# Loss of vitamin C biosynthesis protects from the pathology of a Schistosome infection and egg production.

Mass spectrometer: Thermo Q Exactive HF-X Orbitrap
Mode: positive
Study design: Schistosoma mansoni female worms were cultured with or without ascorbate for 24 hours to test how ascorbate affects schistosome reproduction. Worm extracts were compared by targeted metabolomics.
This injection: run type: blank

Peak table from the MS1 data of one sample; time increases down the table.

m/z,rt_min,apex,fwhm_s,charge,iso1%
83.046,8.33,4.1e4,61,-,-
70.066,8.33,3.9e4,8,-,-
347.334,8.33,3.6e4,9,-,-
322.909,8.35,7.5e4,15,-,-
262.139,8.35,4.2e4,13,-,-
382.876,8.35,3.8e4,10,-,-
227.175,8.35,3.6e4,12,-,-
171.112,8.36,1.3e6,17,-,-
72.081,8.36,5.9e5,27,-,-
178.008,8.36,1.7e5,9,-,-
262.150,8.36,8.8e4,16,-,-
289.161,8.36,5.6e4,13,-,-
97.028,8.36,4.7e4,32,-,-
244.932,8.36,4.5e4,28,-,-
144.982,8.38,8.0e5,88,-,-
276.118,8.38,2.2e5,13,-,-
199.990,8.38,7.9e4,10,-,-
176.091,8.38,4.7e4,9,-,-
88.039,8.40,1.5e5,8,-,-
193.982,8.40,1.2e5,8,-,-
215.964,8.40,4.5e4,8,-,-
175.089,8.40,4.0e4,10,-,-
398.849,8.40,4.0e4,26,-,-
171.112,8.42,9.6e5,5,-,-
124.087,8.42,3.5e5,5,-,-
242.076,8.42,1.3e5,17,-,-
201.086,8.42,1.3e5,9,-,-
168.068,8.42,8.1e4,27,-,-
298.100,8.42,4.4e4,12,-,-
606.367,8.42,4.4e4,28,-,-
156.080,8.42,3.8e4,7,-,-
108.044,8.42,3.7e4,17,-,-
89.079,8.44,8.0e4,74,-,-
118.064,8.44,5.9e4,16,-,-
109.101,8.44,5.6e4,16,-,-
199.044,8.44,3.7e4,6,-,-
432.279,8.44,3.6e4,10,-,-
284.994,8.46,6.3e4,10,-,-
313.175,8.46,5.4e4,45,-,-
258.108,8.46,4.4e4,9,-,-
